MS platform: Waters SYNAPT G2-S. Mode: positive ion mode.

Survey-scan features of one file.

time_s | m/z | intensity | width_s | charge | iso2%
227 | 211.132 | 3.5e3 | 28 | - | -
227 | 205.085 | 1.9e3 | 37 | - | -
227 | 335.145 | 1.4e3 | 28 | - | -
227 | 304.116 | 8.6e2 | 28 | - | -
227 | 450.177 | 8.4e2 | 28 | - | -
227 | 187.127 | 5.5e2 | 53 | - | -
232 | 215.107 | 3.4e3 | 21 | - | -
232 | 405.114 | 2.7e3 | 17 | - | -
232 | 277.141 | 2.1e3 | 37 | - | -
232 | 421.110 | 1.5e3 | 17 | - | -
235 | 423.126 | 2.9e3 | 32 | - | -
235 | 316.157 | 2.8e3 | 17 | - | -
235 | 411.194 | 1.2e3 | 28 | - | -
235 | 139.112 | 7.6e2 | 44 | - | -
235 | 245.079 | 6.3e2 | 50 | - | -
240 | 275.125 | 3.1e3 | 20 | - | -
240 | 341.108 | 2.1e3 | 28 | - | -
240 | 411.125 | 8.0e2 | 28 | - | -
243 | 523.252 | 1.8e3 | 28 | - | -
243 | 374.253 | 1.6e3 | 15 | - | -
243 | 140.069 | 1.6e3 | 125 | - | -
243 | 318.171 | 1.2e3 | 25 | - | -
243 | 281.070 | 1.0e3 | 28 | - | -
243 | 136.049 | 8.7e2 | 20 | - | -
243 | 115.965 | 8.4e2 | 114 | - | -
243 | 136.931 | 6.8e2 | 60 | - | -
243 | 409.218 | 6.7e2 | 40 | - | -
243 | 158.961 | 6.4e2 | 40 | - | -
243 | 414.269 | 5.5e2 | 28 | - | -
243 | 209.939 | 4.1e2 | 20 | - | -
247 | 287.088 | 3.4e3 | 25 | - | -
247 | 151.075 | 3.0e3 | 24 | - | -
247 | 195.100 | 2.9e3 | 12 | - | -
247 | 209.048 | 2.6e3 | 12 | - | -
247 | 345.206 | 2.4e3 | 20 | - | -
247 | 368.206 | 2.2e3 | 24 | - | -
247 | 455.189 | 1.9e3 | 48 | - | -
247 | 363.216 | 1.8e3 | 28 | - | -
247 | 351.142 | 1.5e3 | 40 | - | -
247 | 355.171 | 1.5e3 | 33 | - | -
247 | 548.269 | 1.4e3 | 15 | - | -
252 | 397.146 | 3.7e3 | 25 | - | -
252 | 457.203 | 3.5e3 | 20 | - | -
252 | 443.106 | 2.4e3 | 20 | - | -
252 | 318.227 | 1.6e3 | 17 | - | -
252 | 435.198 | 1.3e3 | 44 | - | -
252 | 279.157 | 1.0e3 | 85 | - | -
252 | 199.148 | 7.6e2 | 40 | - | -
252 | 735.259 | 3.8e2 | 32 | - | -
255 | 219.101 | 1.4e3 | 37 | - | -
255 | 479.187 | 1.1e3 | 17 | - | -
255 | 131.951 | 3.3e2 | 37 | - | -
260 | 265.122 | 3.3e3 | 17 | - | -
260 | 169.058 | 3.2e3 | 17 | - | -
260 | 409.183 | 3.0e3 | 20 | - | -
260 | 218.082 | 2.0e3 | 24 | - | -
260 | 229.155 | 1.5e3 | 20 | - | -
260 | 281.136 | 9.7e2 | 57 | - | -
260 | 175.148 | 8.9e2 | 20 | - | -
264 | 159.117 | 3.7e3 | 17 | - | -
264 | 201.127 | 3.6e3 | 25 | - | -
264 | 165.128 | 3.3e3 | 20 | - | -
264 | 205.122 | 3.2e3 | 28 | - | -
264 | 147.117 | 3.1e3 | 17 | - | -
264 | 143.086 | 2.9e3 | 17 | - | -
264 | 171.138 | 2.8e3 | 15 | - | -
264 | 171.081 | 2.6e3 | 24 | - | -
264 | 387.124 | 2.5e3 | 33 | - | -
264 | 403.089 | 2.5e3 | 33 | - | -
264 | 203.106 | 2.4e3 | 25 | - | -
264 | 128.062 | 2.3e3 | 17 | - | -
264 | 172.976 | 2.2e3 | 28 | - | -
264 | 460.110 | 2.2e3 | 20 | - | -
264 | 137.133 | 2.1e3 | 12 | - | -
264 | 183.117 | 2.1e3 | 25 | - | -
264 | 157.101 | 2.0e3 | 20 | - | -
264 | 159.081 | 1.9e3 | 28 | - | -
264 | 132.081 | 1.8e3 | 15 | - | -
264 | 217.085 | 1.7e3 | 33 | - | -
264 | 159.029 | 1.6e3 | 20 | - | -
264 | 213.128 | 1.6e3 | 15 | - | -
264 | 181.123 | 1.3e3 | 28 | - | -
264 | 372.238 | 1.2e3 | 24 | - | -
264 | 353.159 | 9.5e2 | 28 | - | -
264 | 155.085 | 8.7e2 | 28 | - | -
264 | 199.112 | 8.3e2 | 28 | - | -
268 | 273.110 | 3.6e3 | 32 | - | -
268 | 173.096 | 2.0e3 | 20 | - | -
268 | 317.136 | 6.2e2 | 41 | - | -
268 | 219.174 | 4.5e2 | 28 | - | -
272 | 285.185 | 3.1e3 | 24 | - | -
272 | 227.126 | 2.9e3 | 17 | - | -
272 | 451.154 | 2.6e3 | 25 | - | -
272 | 233.153 | 2.4e3 | 20 | - | -
272 | 221.116 | 2.2e3 | 37 | - | -
272 | 265.105 | 2.0e3 | 25 | - | -
272 | 289.103 | 1.6e3 | 15 | - | -
272 | 387.161 | 1.5e3 | 28 | - | -
272 | 247.097 | 1.0e3 | 68 | - | -
275 | 292.076 | 1.9e3 | 20 | - | -
275 | 303.170 | 1.6e3 | 15 | - | -
275 | 147.080 | 1.5e3 | 17 | - | -
275 | 453.161 | 8.6e2 | 15 | - | -
280 | 457.204 | 3.0e3 | 20 | - | -
280 | 329.159 | 3.0e3 | 25 | - | -
280 | 223.170 | 1.5e3 | 25 | - | -
280 | 407.106 | 1.1e3 | 45 | - | -
280 | 411.234 | 4.3e2 | 53 | - | -
280 | 199.180 | 4.0e2 | 77 | - | -
284 | 453.208 | 1.9e3 | 53 | 1 | -
284 | 356.243 | 1.1e3 | 21 | - | -
284 | 126.972 | 8.9e2 | 167 | - | -
284 | 291.157 | 6.8e2 | 48 | - | -
284 | 102.013 | 3.0e2 | 36 | - | -
288 | 130.050 | 2.6e3 | 16 | - | -
288 | 308.152 | 2.6e3 | 28 | - | -
288 | 486.232 | 2.2e3 | 28 | 1 | -
288 | 159.957 | 1.1e3 | 137 | - | -
292 | 537.230 | 3.6e3 | 16 | - | -
292 | 413.266 | 2.9e3 | 53 | 1 | -
292 | 371.227 | 2.1e3 | 28 | - | -
292 | 303.194 | 1.2e3 | 32 | - | -
292 | 120.081 | 6.1e2 | 40 | - | -
292 | 236.939 | 5.6e2 | 41 | - | -
292 | 261.130 | 4.3e2 | 36 | - | -
292 | 201.956 | 3.1e2 | 53 | - | -
297 | 289.102 | 3.4e3 | 12 | - | -
297 | 149.096 | 3.0e3 | 15 | - | -
297 | 461.108 | 2.9e3 | 40 | - | -
297 | 121.101 | 2.1e3 | 15 | - | -
297 | 173.096 | 1.8e3 | 15 | - | -
297 | 167.107 | 1.4e3 | 36 | - | -
297 | 137.060 | 1.3e3 | 20 | - | -
297 | 471.182 | 1.0e3 | 28 | - | -
297 | 195.089 | 4.6e2 | 35 | - | -
297 | 205.157 | 3.7e2 | 28 | - | -
297 | 261.147 | 3.5e2 | 43 | - | -
300 | 305.092 | 3.0e3 | 25 | - | -
300 | 532.029 | 2.5e3 | 25 | - | -
300 | 181.086 | 2.2e3 | 25 | - | -
300 | 199.021 | 2.1e3 | 23 | - | -
300 | 371.164 | 1.9e3 | 36 | - | -
300 | 427.156 | 1.8e3 | 25 | - | -
300 | 245.117 | 1.6e3 | 23 | - | -
300 | 449.141 | 1.3e3 | 12 | - | -
300 | 301.075 | 9.4e2 | 65 | - | -
300 | 476.245 | 5.5e2 | 23 | - | -
300 | 245.153 | 3.9e2 | 48 | - | -
304 | 299.101 | 8.1e2 | 23 | - | -
304 | 141.983 | 4.5e2 | 85 | - | -
308 | 409.183 | 2.7e3 | 20 | 1 | -
308 | 137.988 | 2.4e3 | 97 | - | -
308 | 190.933 | 1.2e3 | 113 | - | -
308 | 265.180 | 9.6e2 | 20 | - | -
308 | 112.956 | 9.1e2 | 65 | - | -
308 | 125.986 | 9.0e2 | 155 | - | -
308 | 268.910 | 7.8e2 | 36 | - | -
308 | 171.149 | 7.3e2 | 113 | - | -
308 | 218.928 | 7.3e2 | 97 | - | -
308 | 114.971 | 6.1e2 | 101 | - | -
308 | 151.923 | 5.9e2 | 68 | - | -
308 | 194.118 | 5.4e2 | 48 | - | -
308 | 192.949 | 3.5e2 | 28 | - | -
312 | 191.143 | 2.7e3 | 65 | - | -
312 | 318.226 | 2.3e3 | 28 | - | -
312 | 195.912 | 2.1e3 | 69 | - | -
312 | 405.115 | 1.9e3 | 40 | - | -
312 | 427.151 | 9.1e2 | 33 | - | -
312 | 142.967 | 6.2e2 | 101 | - | -
312 | 208.944 | 5.6e2 | 36 | - | -
312 | 130.967 | 5.3e2 | 53 | - | -
317 | 370.222 | 2.6e3 | 25 | - | -
317 | 217.159 | 2.4e3 | 20 | - | -
320 | 223.094 | 2.6e3 | 33 | - | -
320 | 407.130 | 2.1e3 | 20 | - | -
320 | 209.939 | 7.8e2 | 56 | - | -
320 | 237.935 | 4.3e2 | 48 | - | -
325 | 305.186 | 3.7e3 | 15 | 1 | -
325 | 113.964 | 2.2e3 | 196 | - | -
325 | 289.142 | 8.7e2 | 48 | - | -
325 | 141.959 | 8.0e2 | 113 | - | -
325 | 117.935 | 6.7e2 | 108 | - | -
325 | 279.154 | 5.6e2 | 20 | - | -
325 | 191.941 | 4.4e2 | 56 | - | -
328 | 115.055 | 3.2e3 | 15 | - | -
328 | 133.065 | 2.8e3 | 20 | - | -
328 | 137.097 | 2.6e3 | 17 | - | -
328 | 255.156 | 1.2e3 | 23 | - | -
328 | 183.102 | 1.0e3 | 15 | - | -
328 | 179.143 | 9.8e2 | 28 | - | -
328 | 293.185 | 7.2e2 | 36 | - | -
328 | 181.071 | 5.9e2 | 120 | - | -
332 | 401.177 | 2.8e3 | 28 | - | -
332 | 239.059 | 1.7e3 | 49 | - | -
332 | 245.077 | 1.7e3 | 36 | - | -
336 | 425.141 | 2.3e3 | 40 | - | -
336 | 144.992 | 7.6e2 | 117 | - | -
340 | 367.174 | 3.4e3 | 32 | - | -
340 | 345.188 | 3.3e3 | 37 | - | -
340 | 272.055 | 3.0e3 | 17 | - | -
340 | 385.185 | 1.9e3 | 29 | - | -
340 | 419.084 | 1.8e3 | 17 | - | -
340 | 304.081 | 1.7e3 | 17 | - | -
340 | 129.067 | 9.3e2 | 37 | - | -
340 | 346.258 | 7.7e2 | 52 | - | -
340 | 287.100 | 6.9e2 | 32 | - | -
340 | 207.110 | 4.8e2 | 76 | - | -
348 | 209.116 | 3.6e3 | 53 | - | -
348 | 149.060 | 2.9e3 | 20 | - | -
348 | 447.160 | 2.7e3 | 29 | - | -
348 | 221.117 | 2.5e3 | 12 | - | -
348 | 211.132 | 2.4e3 | 20 | - | -
348 | 309.167 | 2.1e3 | 79 | - | -
348 | 459.218 | 1.6e3 | 25 | - | -
348 | 415.156 | 1.1e3 | 25 | - | -
348 | 236.168 | 9.0e2 | 24 | - | -
353 | 207.138 | 3.2e3 | 29 | - | -
353 | 530.248 | 2.8e3 | 16 | - | -
353 | 473.198 | 2.6e3 | 20 | - | -
353 | 279.120 | 2.1e3 | 16 | - | -
353 | 290.141 | 1.9e3 | 20 | - | -
353 | 283.151 | 1.4e3 | 20 | - | -
357 | 389.229 | 3.6e3 | 25 | - | -
357 | 177.127 | 3.3e3 | 67 | - | -
357 | 467.188 | 2.8e3 | 51 | - | -
357 | 173.133 | 2.6e3 | 96 | - | -
357 | 137.060 | 2.6e3 | 29 | - | -
357 | 205.122 | 2.2e3 | 79 | - | -
357 | 109.065 | 1.8e3 | 20 | - | -
357 | 352.209 | 1.5e3 | 24 | - | -
357 | 239.126 | 1.3e3 | 29 | - | -
357 | 335.147 | 1.3e3 | 25 | - | -
360 | 642.263 | 2.5e3 | 29 | - | -
360 | 245.116 | 2.3e3 | 21 | - | -
360 | 265.142 | 2.2e3 | 50 | - | -
360 | 223.132 | 1.8e3 | 25 | - | -
365 | 217.122 | 3.2e3 | 55 | - | -
365 | 427.157 | 3.1e3 | 33 | - | -
365 | 121.065 | 2.9e3 | 55 | - | -
365 | 171.081 | 2.4e3 | 29 | - | -
365 | 251.163 | 2.1e3 | 46 | - | -
369 | 117.070 | 3.5e3 | 41 | - | -
369 | 163.076 | 3.5e3 | 21 | - | -
369 | 129.069 | 3.3e3 | 59 | - | -
369 | 133.065 | 2.1e3 | 46 | - | -
374 | 285.182 | 3.7e3 | 21 | - | -
374 | 351.142 | 3.4e3 | 21 | - | -
374 | 219.138 | 2.9e3 | 63 | - | -
374 | 118.066 | 2.7e3 | 66 | - | -
374 | 128.062 | 2.5e3 | 96 | - | -
374 | 185.132 | 2.3e3 | 84 | - | -
374 | 155.086 | 2.2e3 | 24 | - | -
374 | 143.086 | 2.1e3 | 87 | - | -
374 | 165.070 | 2.1e3 | 17 | - | -
374 | 259.131 | 1.9e3 | 46 | - | -
374 | 479.189 | 1.8e3 | 50 | - | -
374 | 379.174 | 1.6e3 | 58 | - | -
374 | 199.148 | 1.5e3 | 38 | - | -
377 | 195.138 | 3.5e3 | 46 | - | -
377 | 203.143 | 3.2e3 | 72 | - | -
377 | 137.096 | 2.7e3 | 46 | - | -
377 | 325.199 | 2.2e3 | 17 | - | -
377 | 233.154 | 2.1e3 | 76 | - | -
377 | 270.194 | 2.1e3 | 45 | - | -
377 | 171.117 | 2.1e3 | 34 | - | -
377 | 211.148 | 1.5e3 | 29 | - | -
382 | 249.185 | 2.7e3 | 67 | - | -
382 | 197.132 | 1.8e3 | 41 | - | -
386 | 139.112 | 3.2e3 | 24 | - | -
386 | 316.157 | 3.1e3 | 29 | - | -
386 | 181.086 | 3.1e3 | 24 | - | -
386 | 317.135 | 3.0e3 | 21 | - | -
386 | 351.214 | 2.5e3 | 45 | - | -
386 | 163.112 | 1.6e3 | 75 | - | -
390 | 337.161 | 3.6e3 | 21 | - | -
390 | 551.280 | 3.4e3 | 42 | - | -
390 | 437.178 | 2.9e3 | 63 | - | -
390 | 175.112 | 2.6e3 | 54 | - | -
390 | 157.101 | 2.4e3 | 67 | - | -
390 | 411.235 | 2.4e3 | 54 | - | -
390 | 261.147 | 2.3e3 | 96 | - | -
390 | 259.168 | 2.2e3 | 55 | - | -
390 | 449.177 | 2.2e3 | 55 | - | -
390 | 360.184 | 2.1e3 | 58 | - | -
390 | 173.096 | 2.0e3 | 58 | - | -
390 | 141.070 | 1.8e3 | 71 | - | -
390 | 409.182 | 1.7e3 | 33 | - | -
390 | 451.156 | 1.7e3 | 33 | - | -
390 | 172.976 | 1.6e3 | 96 | - | -
390 | 229.158 | 1.6e3 | 50 | - | -
390 | 463.231 | 1.5e3 | 46 | - | -
395 | 293.173 | 3.2e3 | 37 | - | -
395 | 289.216 | 2.8e3 | 42 | - | -
398 | 245.153 | 3.1e3 | 50 | - | -
398 | 339.178 | 3.1e3 | 59 | - | -
398 | 247.169 | 3.0e3 | 75 | - | -
398 | 297.221 | 2.2e3 | 50 | - | -
398 | 333.168 | 1.8e3 | 50 | - | -
398 | 291.157 | 1.7e3 | 66 | - | -
398 | 179.107 | 1.6e3 | 50 | - | -
398 | 165.128 | 1.4e3 | 67 | - | -
398 | 307.151 | 1.4e3 | 29 | - | -
403 | 446.289 | 3.5e3 | 38 | - | -
403 | 481.204 | 3.1e3 | 50 | - | -
403 | 353.193 | 2.9e3 | 46 | - | -
403 | 193.122 | 2.8e3 | 37 | - | -
403 | 175.149 | 2.5e3 | 75 | - | -
403 | 297.167 | 2.2e3 | 17 | - | -
403 | 319.152 | 2.2e3 | 79 | - | -
403 | 261.184 | 1.8e3 | 46 | - | -
403 | 361.199 | 1.8e3 | 24 | - | -
403 | 469.204 | 1.6e3 | 29 | - | -
407 | 323.183 | 3.4e3 | 50 | - | -
407 | 349.198 | 2.7e3 | 58 | - | -
407 | 287.163 | 1.7e3 | 41 | - | -
407 | 319.189 | 1.6e3 | 26 | - | -
407 | 509.234 | 1.6e3 | 41 | - | -
412 | 521.270 | 3.6e3 | 21 | - | -
412 | 149.133 | 2.9e3 | 72 | - | -
412 | 273.185 | 2.5e3 | 54 | - | -
412 | 283.171 | 2.2e3 | 24 | - | -
412 | 347.184 | 2.2e3 | 34 | - | -
412 | 177.164 | 1.7e3 | 67 | - | -
412 | 507.218 | 1.1e3 | 25 | - | -
415 | 391.208 | 3.3e3 | 21 | - | -
415 | 393.224 | 3.2e3 | 58 | - | -
415 | 365.194 | 2.9e3 | 54 | - | -
415 | 367.208 | 1.6e3 | 75 | - | -
419 | 479.224 | 3.3e3 | 21 | - | -
419 | 199.148 | 3.0e3 | 25 | - | -
419 | 213.164 | 1.6e3 | 62 | - | -
419 | 265.142 | 1.3e3 | 17 | - | -
419 | 232.996 | 8.1e2 | 25 | - | -
424 | 351.178 | 3.1e3 | 54 | - | -
424 | 303.157 | 2.9e3 | 46 | - | -
424 | 377.229 | 2.7e3 | 38 | - | -
424 | 533.234 | 2.4e3 | 34 | - | -
424 | 335.220 | 2.2e3 | 29 | - | -
424 | 523.251 | 1.6e3 | 29 | - | -
424 | 275.125 | 1.5e3 | 32 | - | -
424 | 319.225 | 1.4e3 | 37 | - | -
424 | 331.190 | 9.3e2 | 22 | - | -
427 | 413.266 | 2.6e3 | 36 | - | -
427 | 140.069 | 1.2e3 | 96 | - | -
427 | 271.242 | 1.0e3 | 29 | - | -
427 | 471.257 | 9.9e2 | 32 | - | -
427 | 279.194 | 8.7e2 | 29 | - | -
427 | 241.195 | 8.7e2 | 29 | - | -
432 | 337.235 | 3.5e3 | 34 | - | -
432 | 419.241 | 3.2e3 | 29 | - | -
432 | 267.194 | 1.5e3 | 37 | - | -
432 | 243.211 | 1.3e3 | 37 | - | -
432 | 191.180 | 1.3e3 | 37 | - | -
432 | 165.127 | 6.6e2 | 29 | - | -
436 | 339.177 | 1.4e3 | 17 | - | -
436 | 125.986 | 7.9e2 | 29 | - | -
441 | 495.255 | 2.9e3 | 24 | - | -
441 | 465.284 | 7.0e2 | 15 | - | -
441 | 302.232 | 4.5e2 | 48 | - | -
444 | 485.268 | 3.0e3 | 12 | - | -
444 | 410.288 | 1.6e3 | 12 | - | -
444 | 483.258 | 5.7e2 | 33 | - | -
452 | 493.276 | 3.1e3 | 28 | - | -
452 | 497.270 | 1.5e3 | 25 | - | -
452 | 505.275 | 1.1e3 | 20 | - | -
452 | 293.209 | 1.1e3 | 37 | - | -
452 | 443.202 | 6.0e2 | 25 | - | -
456 | 149.024 | 6.5e2 | 16 | - | -
456 | 207.110 | 4.1e2 | 48 | - | -
461 | 491.262 | 1.1e3 | 48 | - | -
464 | 253.195 | 7.9e2 | 28 | - | -
464 | 181.072 | 4.5e2 | 20 | - | -
469 | 350.254 | 2.5e3 | 20 | 1 | -
472 | 167.088 | 6.4e2 | 36 | - | -
472 | 385.179 | 4.0e2 | 51 | - | -
476 | 304.300 | 2.0e3 | 15 | - | -
476 | 310.201 | 4.1e2 | 28 | - | -
476 | 112.967 | 3.2e2 | 48 | - | -
480 | 115.964 | 2.2e3 | 116 | - | -
480 | 337.235 | 1.9e3 | 15 | - | -
480 | 101.963 | 4.4e2 | 24 | - | -
484 | 307.188 | 2.6e3 | 13 | - | -
484 | 117.960 | 9.0e2 | 126 | - | -
484 | 259.166 | 6.7e2 | 31 | - | -
484 | 351.216 | 6.0e2 | 16 | - | -
489 | 126.961 | 8.3e2 | 72 | - | -
489 | 273.094 | 3.7e2 | 16 | - | -
492 | 333.334 | 2.1e3 | 15 | - | -
492 | 100.510 | 5.6e2 | 71 | - | -
497 | 271.187 | 1.1e3 | 12 | - | -
497 | 239.089 | 6.9e2 | 36 | - | -
497 | 185.114 | 3.6e2 | 43 | - | -
500 | 139.988 | 3.5e3 | 112 | - | -
500 | 124.965 | 1.5e3 | 105 | - | -
500 | 436.345 | 8.5e2 | 28 | - | -
500 | 353.305 | 6.5e2 | 20 | - | -
500 | 165.991 | 5.1e2 | 76 | - | -
500 | 466.297 | 3.1e2 | 44 | - | -
500 | 311.128 | 2.9e2 | 36 | - | -
500 | 317.207 | 2.4e2 | 36 | - | -
